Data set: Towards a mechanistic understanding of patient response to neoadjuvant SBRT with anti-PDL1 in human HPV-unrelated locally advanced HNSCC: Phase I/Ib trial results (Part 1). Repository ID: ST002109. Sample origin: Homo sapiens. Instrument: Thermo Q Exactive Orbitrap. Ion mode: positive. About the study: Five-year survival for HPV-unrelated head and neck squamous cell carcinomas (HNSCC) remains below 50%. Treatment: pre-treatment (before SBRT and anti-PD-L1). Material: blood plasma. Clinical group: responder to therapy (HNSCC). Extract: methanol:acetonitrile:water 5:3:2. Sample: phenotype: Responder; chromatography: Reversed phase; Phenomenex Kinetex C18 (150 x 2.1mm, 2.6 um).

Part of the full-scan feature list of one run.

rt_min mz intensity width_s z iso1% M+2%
0.64 155.043 5.6e5 3 - - -
0.64 170.042 5.3e5 2 - - -
0.64 248.999 5.2e5 1 - - -
0.64 208.891 5.1e5 1 - - -
0.64 133.061 5.0e5 4 - - -
0.64 185.032 4.0e5 3 - - -
0.64 244.079 3.9e5 2 - - -
0.64 298.052 3.2e5 4 - - -
0.64 229.980 3.0e5 1 - - -
0.64 207.998 2.9e5 2 - - -
0.64 140.068 2.3e7 1 1 5 -
0.64 132.077 1.3e7 1 1 4 1
0.64 74.061 9.4e6 1 1 3 -
0.64 156.042 5.5e6 2 1 7 7
0.64 80.949 4.2e6 3 - - -
0.64 74.097 2.2e6 4 - - -
0.64 160.034 1.3e6 1 - - -
0.64 122.027 7.2e5 1 - - -
0.64 138.906 5.0e5 1 - - -
0.64 179.048 5.0e5 1 - - -
0.65 118.086 1.1e8 2 1 5 -
0.65 116.071 9.9e7 1 1 6 -
0.65 70.066 5.6e6 1 - - -
0.65 83.022 3.6e6 1 - - -
0.65 187.058 3.4e6 1 - - -
0.65 138.053 2.1e6 1 - - -
0.65 146.118 2.1e6 2 - - -
0.65 102.067 8.1e5 4 - - -
0.65 175.108 5.1e5 2 - - -
0.65 121.072 4.2e5 1 - - -
0.65 134.118 3.5e5 2 - - -
0.65 117.068 3.2e5 1 - - -
0.65 204.123 3.7e7 1 1 10 -
0.65 182.081 2.5e7 1 1 10 -
0.65 72.082 2.3e7 1 - - -
0.65 169.036 9.9e6 1 1 5 -
0.65 165.055 6.7e6 1 1 9 -
0.65 130.086 6.3e6 1 1 7 -
0.65 136.076 5.4e6 1 1 8 -
0.65 150.058 4.3e6 1 1 7 4
0.65 229.155 3.5e6 1 1 11 -
0.65 144.102 2.6e6 2 1 7 -
0.65 102.128 2.5e6 1 - - -
0.65 123.044 1.8e6 1 - - -
0.65 148.097 1.4e6 1 - - -
0.65 218.139 1.4e6 1 - - -
0.65 133.032 1.4e6 1 - - -
0.65 139.050 1.1e6 1 - - -
0.65 173.078 9.1e5 2 - - -
0.65 248.976 8.9e5 1 - - -
0.65 192.159 8.4e5 1 - - -
0.65 119.049 8.0e5 1 - - -
0.65 350.084 7.1e5 1 - - -
0.65 229.118 6.9e5 1 - - -
0.65 142.086 6.7e5 1 - - -
0.65 241.154 5.0e5 1 - - -
0.65 185.042 4.9e5 2 - - -
0.65 188.128 4.9e5 1 - - -
0.65 172.977 4.9e5 2 - - -
0.65 174.014 4.3e5 2 - - -
0.65 202.119 4.3e5 1 - - -
0.65 171.063 4.3e5 2 - - -
0.65 194.118 3.8e5 1 - - -
0.65 189.073 3.6e5 2 - - -
0.65 119.084 3.6e5 2 - - -
0.65 173.042 3.3e5 1 - - -
0.65 181.008 3.2e5 2 - - -
0.65 172.133 3.2e5 1 - - -
0.65 85.029 3.2e5 2 - - -
0.65 121.040 2.9e5 1 - - -
0.65 137.987 2.9e5 1 - - -
0.65 231.097 2.9e5 1 - - -
0.66 132.102 5.6e7 2 1 7 -
0.66 86.097 2.1e7 2 1 6 -
0.66 135.003 7.1e6 2 1 3 -
0.66 426.212 8.9e5 2 1 23 -
0.66 176.066 8.5e5 1 - - -
0.66 150.977 6.3e5 2 - - -
0.66 132.987 6.2e5 1 - - -
0.66 348.070 5.4e5 4 - - -
0.66 152.071 5.0e5 3 - - -
0.66 137.046 4.8e5 7 - - -
0.66 277.019 3.3e5 2 - - -
0.66 217.082 8.7e6 3 1 8 -
0.66 166.086 7.9e6 2 1 10 -
0.66 239.064 5.0e6 3 1 9 -
0.66 120.081 4.5e6 2 1 10 -
0.66 126.022 1.8e6 4 - - -
0.66 261.046 1.6e6 2 1 9 -
0.66 136.062 1.5e6 69 1 7 -
0.66 167.013 1.2e6 2 - - -
0.66 205.097 1.0e6 2 1 10 -
0.66 189.087 1.0e6 3 1 10 -
0.66 188.071 9.6e5 2 - - -
0.66 153.066 9.1e5 3 - - -
0.66 84.045 8.9e5 14 - - -
0.66 178.009 7.8e5 2 - - -
0.66 310.976 6.8e5 2 - - -
0.66 241.031 6.8e5 4 - - -
0.66 148.043 6.6e5 2 - - -
0.66 255.038 5.3e5 3 - - -
0.66 124.040 5.1e5 69 - - -
0.66 84.082 4.7e5 9 - - -
0.66 250.180 3.7e5 1 - - -
0.66 209.092 3.5e5 2 - - -
0.66 232.154 3.4e5 2 - - -
0.66 332.958 3.4e5 1 - - -
0.66 257.074 3.1e5 2 - - -
0.66 261.131 3.0e5 1 - - -
0.67 164.930 4.4e6 2 - - -
0.67 180.904 1.5e6 2 - - -
0.67 134.045 1.1e6 3 - - -
0.67 88.040 6.4e5 3 - - -
0.67 359.022 4.2e5 2 - - -
0.67 323.011 4.0e5 2 - - -
0.67 284.889 3.0e5 2 - - -
0.68 142.948 1.1e7 2 - - -
0.68 262.907 2.7e6 2 - - -
0.68 158.922 1.8e6 2 - - -
0.68 278.881 8.2e5 2 - - -
0.68 382.865 7.4e5 2 - - -
0.68 258.110 4.4e5 4 - - -
0.68 124.938 4.3e5 2 - - -
0.68 177.087 4.2e5 6 - - -
0.68 183.975 3.3e5 2 - - -
0.69 83.061 1.3e7 8 - - -
0.69 79.022 1.9e6 11 1 2 -
0.69 240.925 1.5e6 2 - - -
0.69 120.966 7.3e5 4 - - -
0.69 88.076 5.8e5 9 - - -
0.69 218.984 4.8e5 5 - - -
0.69 338.902 3.9e5 3 - - -
0.69 360.883 3.8e5 2 - - -
0.69 100.076 3.7e5 13 - - -
0.69 86.061 3.1e5 24 - - -
0.70 84.064 6.6e5 8 - - -
0.71 98.985 3.4e7 5 1 0 1
0.71 140.011 8.9e6 4 1 2 1
0.71 249.108 4.1e6 4 1 8 -
0.71 235.092 2.9e6 4 1 8 -
0.71 131.010 1.3e6 5 - - -
0.71 191.103 7.9e5 5 1 8 -
0.71 201.984 5.6e5 4 - - -
0.71 554.176 5.2e5 8 - - -
0.71 463.130 3.9e5 32 - - -
0.71 149.023 3.8e5 67 - - -
0.71 263.124 3.7e5 4 - - -
0.71 196.961 3.7e5 4 - - -
0.71 218.943 2.9e5 3 - - -
0.71 372.101 2.9e5 13 - - -
0.73 223.064 1.3e6 68 - - -
0.73 371.101 1.0e6 38 - - -
0.73 146.027 9.1e5 4 1 6 5
0.73 148.043 7.6e5 4 - - -
0.73 126.055 5.6e5 69 - - -
0.73 297.082 4.7e5 67 - - -
0.73 279.159 3.1e5 67 - - -
0.74 293.098 2.4e6 4 1 10 2
0.74 123.056 8.0e5 59 - - -
0.79 127.039 9.7e5 68 1 7 -
0.82 169.097 2.9e5 3 - - -
0.83 315.080 3.1e5 9 - - -
0.84 381.986 3.5e5 8 1 11 30
0.84 132.102 7.1e6 10 1 6 -
0.84 86.097 2.6e6 10 1 5 -
0.84 182.081 1.8e6 7 1 10 -
0.84 215.016 1.1e6 4 1 9 -
0.84 165.055 4.4e5 7 1 9 -
0.85 210.061 6.0e5 5 1 9 -
0.89 113.071 3.4e5 68 - - -
1.03 153.066 3.6e5 14 1 10 -
1.15 345.129 8.6e5 8 1 16 -
1.15 328.102 5.3e5 8 1 16 -
1.15 373.160 3.1e5 10 1 22 -
1.20 166.086 2.8e6 22 1 10 -
1.20 120.081 1.4e6 21 - - -
1.20 145.050 1.1e6 66 - - -
1.20 90.527 7.0e5 53 - - -
1.20 128.071 4.8e5 66 1 6 10
1.27 99.532 4.0e5 50 - - -
1.38 167.013 6.7e5 49 1 5 -
1.38 125.986 4.6e5 50 - - -
1.38 158.003 3.6e5 45 - - -
1.38 143.997 3.5e5 49 - - -
1.38 151.035 2.9e5 49 1 12 -
1.46 158.961 4.6e5 41 - - -
1.56 199.069 1.0e6 13 1 7 -
1.56 104.107 1.6e6 5 - - -
1.59 288.004 4.3e5 16 1 9 -
1.66 194.117 3.1e5 2 - - -
1.69 157.083 5.1e5 2 - - -
1.69 188.075 4.2e5 8 - - -
1.69 638.099 3.7e5 8 - - -
1.70 135.102 5.6e5 3 1 10 -
1.70 117.091 3.7e5 2 - - -
1.71 426.212 3.8e6 1 1 22 -
1.71 195.123 7.0e5 5 1 9 -
1.71 121.029 3.9e5 2 - - -
1.71 628.194 3.5e5 58 1 59 41
1.72 293.097 5.5e7 8 1 11 -
1.72 177.087 2.3e7 17 1 7 1
1.72 346.009 3.8e6 16 1 12 2
1.72 159.076 1.9e6 11 - - -
1.72 185.128 1.8e6 2 1 11 2
1.72 412.196 1.3e6 1 1 24 -
1.72 371.020 8.8e5 9 1 13 -
1.72 118.050 6.9e5 14 - - -
1.72 134.045 4.3e5 15 - - -
1.72 110.020 3.8e5 7 - - -
1.72 151.096 3.5e5 67 - - -
1.72 88.040 2.9e5 17 - - -
1.72 205.097 3.0e7 1 1 12 -
1.72 188.070 2.6e7 1 1 12 -
1.72 152.070 1.4e7 2 1 9 -
1.72 146.060 6.2e5 2 1 8 -
1.72 159.092 6.2e5 1 1 8 -
1.72 239.149 5.2e5 1 - - -
1.72 111.039 4.8e5 10 - - -
1.72 110.060 4.3e5 9 1 8 -
1.72 132.081 3.8e5 1 - - -
1.72 118.065 3.2e5 2 - - -
1.72 144.081 3.0e5 2 - - -
1.73 181.072 7.3e6 2 1 7 -
1.73 456.222 5.8e5 2 1 26 -
1.73 317.086 3.9e5 2 - - -
1.73 249.054 3.2e5 2 - - -
1.73 232.027 2.4e6 2 1 8 4
1.73 300.201 4.1e5 2 - - -
1.74 280.190 1.1e6 2 1 19 -
1.74 250.180 5.5e6 1 1 16 -
1.74 236.164 2.7e6 2 1 18 -
1.74 158.117 7.0e5 2 - - -
1.74 344.227 5.8e5 2 1 15 -
1.74 313.085 3.8e5 2 - - -
1.75 235.092 7.6e6 13 1 9 1
1.75 187.071 6.0e6 11 1 7 -
1.75 315.079 5.8e6 9 1 11 -
1.75 119.082 1.7e6 8 1 4 -
1.75 102.034 1.6e6 6 - - -
1.75 74.097 1.2e6 7 - - -
1.75 295.102 1.0e6 8 - - -
1.75 129.066 8.6e5 10 1 5 -
1.75 113.060 7.7e5 68 1 7 -
1.75 300.159 7.0e5 2 1 22 -
1.75 189.087 6.3e5 8 - - -
1.75 227.175 5.6e5 2 1 15 -
1.75 247.144 5.2e5 2 - - -
1.75 388.254 4.5e5 1 - - -
1.75 246.170 3.2e5 2 - - -
1.75 317.056 2.9e5 8 - - -
1.75 205.082 1.8e6 14 1 7 -
1.75 102.055 1.5e6 17 - - -
1.75 316.121 1.5e6 2 1 15 -
1.75 160.060 1.4e6 10 1 6 -
1.75 114.092 8.1e5 3 1 6 -
1.75 132.066 5.4e5 11 - - -
1.75 131.082 4.6e5 15 - - -
1.75 432.280 4.0e5 1 - - -
1.77 195.088 5.4e6 2 1 9 -
1.77 265.118 2.3e6 2 1 14 -
1.78 241.203 4.5e5 2 2 34 -
1.78 737.730 2.9e5 1 - - -
1.79 264.196 1.1e7 2 1 18 1
1.79 250.180 1.7e6 2 1 19 -
1.81 138.055 1.3e6 2 - - -
1.81 274.092 5.9e5 2 - - -
1.81 121.029 3.0e5 2 - - -
1.81 292.102 3.0e5 2 - - -
1.81 144.066 3.2e5 3 - - -
1.82 286.201 4.7e5 3 - - -
1.82 239.091 3.8e5 3 - - -
1.84 94.046 5.8e5 7 - - -
1.84 311.155 5.3e5 3 1 24 -
1.85 325.171 3.3e6 3 1 21 2
1.85 310.201 8.9e5 3 1 17 -
1.87 139.018 3.3e5 5 - - -
1.87 522.355 2.1e6 6 1 29 -
1.87 118.087 1.6e6 6 1 6 -
1.87 114.074 8.8e5 7 1 6 -
1.87 129.066 6.1e5 5 - - -
1.87 568.339 5.6e5 4 1 33 -
1.87 122.547 5.3e5 6 - - -
1.87 628.194 3.1e5 7 1 60 37
1.87 137.132 3.0e5 3 - - -
1.88 262.159 4.3e5 2 1 24 -
1.88 554.175 3.8e5 8 1 49 28
1.89 213.196 9.1e5 3 1 12 -
1.89 246.243 4.6e5 2 1 14 -
1.89 104.107 3.9e5 3 - - -
1.89 163.133 3.5e5 4 - - -
1.92 520.339 2.4e6 6 1 31 -
1.92 494.324 9.8e5 5 1 27 -
1.93 84.058 9.1e5 12 1 6 -
1.93 183.078 6.9e5 3 1 8 9
1.93 104.107 6.5e5 2 - - -
1.93 363.216 3.5e5 3 1 27 -
1.93 74.097 4.5e6 8 1 4 -
1.93 84.081 1.7e6 15 1 8 -
1.93 97.077 1.4e6 11 1 7 -
1.93 102.128 6.2e5 8 1 9 -
1.93 186.131 6.0e5 2 - - -
1.93 316.248 2.9e5 3 1 19 -
1.94 83.061 1.1e8 12 1 5 -
1.94 496.339 1.1e7 9 1 26 4
1.94 760.583 7.4e6 10 1 46 12
1.94 758.568 5.5e6 10 1 46 -
1.94 524.371 5.5e6 7 1 29 5
1.94 544.339 4.0e6 7 1 32 -
1.94 786.599 3.8e6 10 1 49 15
1.94 782.568 3.4e6 10 1 48 -
1.94 703.574 2.8e6 8 1 42 11
1.94 184.073 1.2e6 8 1 5 -
1.94 734.568 9.9e5 12 1 48 12
1.94 806.568 9.1e5 10 1 51 -
1.94 774.599 7.4e5 10 1 53 13
1.94 101.071 6.8e5 14 - - -
1.94 748.584 6.8e5 10 1 46 11
1.94 701.558 6.8e5 7 1 44 -
1.94 675.543 5.1e5 8 1 46 10
1.94 808.582 5.1e5 10 1 49 23
1.94 746.569 4.3e5 10 1 42 -
1.94 542.323 4.3e5 6 - - -
1.94 171.149 3.4e5 4 - - -
1.94 780.552 3.4e5 6 1 54 -
1.94 102.067 3.3e5 11 - - -
1.94 518.322 3.2e5 10 1 33 -
1.94 756.552 3.2e5 10 1 44 -
1.94 226.180 2.9e5 4 1 17 -
1.97 241.227 7.8e5 4 1 18 -
1.99 274.274 8.4e5 4 - - -
2.04 104.107 6.4e5 3 - - -
2.04 228.196 4.4e5 4 1 17 -
2.04 144.982 3.2e5 16 - - -
2.07 279.093 4.1e5 3 1 20 -
2.09 158.154 4.0e5 3 1 10 -
2.14 415.211 3.6e5 5 1 27 5
2.22 104.107 4.1e5 2 1 6 -
2.22 424.341 3.8e5 3 1 24 4
2.33 104.107 3.8e5 3 - - -
2.36 426.357 5.6e5 3 1 25 4
2.47 100.040 1.5e6 31 1 4 -
2.47 117.066 8.2e5 31 - - -
2.47 84.045 2.9e5 16 - - -
2.58 104.107 5.0e5 2 1 4 -
2.59 338.341 2.8e6 3 1 24 3
2.77 104.107 3.2e5 2 1 6 -
2.84 111.092 3.2e5 3 - - -
2.98 104.107 3.1e5 2 - - -
3.01 104.107 4.1e5 1 - - -
3.06 760.584 5.8e5 2 1 52 11
3.06 782.567 4.5e5 2 1 51 21
3.06 758.568 3.7e5 2 1 49 -
3.06 786.600 3.7e5 2 1 49 -
3.06 104.107 3.1e5 2 - - -
3.13 84.045 3.6e5 29 - - -
3.28 84.045 3.7e5 6 - - -
3.43 76.040 2.4e6 5 - - -
3.43 98.072 1.7e6 38 - - -
3.43 74.061 1.0e6 16 1 4 -
3.43 72.045 7.8e5 38 - - -
3.43 75.056 7.3e5 13 - - -
3.43 112.087 5.0e5 29 - - -
3.43 69.046 4.3e5 24 - - -
3.43 82.049 4.1e5 32 - - -
3.43 90.056 3.8e5 3 - - -
3.43 101.035 3.4e5 14 - - -
3.43 100.051 3.2e5 25 - - -
3.44 85.077 2.4e6 25 1 5 -
3.44 111.092 6.3e5 29 1 7 -
3.44 87.092 5.2e5 21 - - -
3.44 126.103 5.1e5 26 1 9 -
3.46 71.061 2.0e6 46 1 5 -
3.46 141.085 7.9e5 60 1 3 -
3.52 140.082 1.2e7 60 - - -
3.52 113.071 5.1e6 38 - - -
3.52 179.093 4.2e6 34 1 9 -
3.52 163.098 3.3e6 30 1 9 -
3.52 122.071 3.1e6 32 1 7 -
3.52 124.051 1.7e6 32 - - -
3.52 95.061 1.4e6 33 - - -
3.52 138.066 1.4e6 32 1 8 -
3.52 136.087 1.1e6 26 1 8 -
3.52 97.077 1.1e6 33 - - -
3.52 110.072 1.1e6 35 1 7 -
3.52 161.082 1.0e6 30 1 9 -
3.52 137.082 8.8e5 34 - - -
3.52 152.082 7.8e5 34 1 7 -
3.52 121.064 6.5e5 34 - - -
3.52 108.056 5.9e5 32 - - -
3.52 135.079 5.7e5 34 1 10 -
3.52 166.097 5.7e5 34 - - -
3.52 371.101 5.6e5 34 1 29 -
3.52 154.097 4.8e5 34 - - -
3.52 84.045 4.7e5 18 - - -
3.52 160.074 4.7e5 30 - - -
3.52 134.071 4.5e5 26 - - -
3.52 115.050 4.4e5 25 - - -
3.52 223.063 4.4e5 35 - - -
3.52 125.071 4.4e5 36 - - -
3.52 123.055 4.2e5 38 - - -
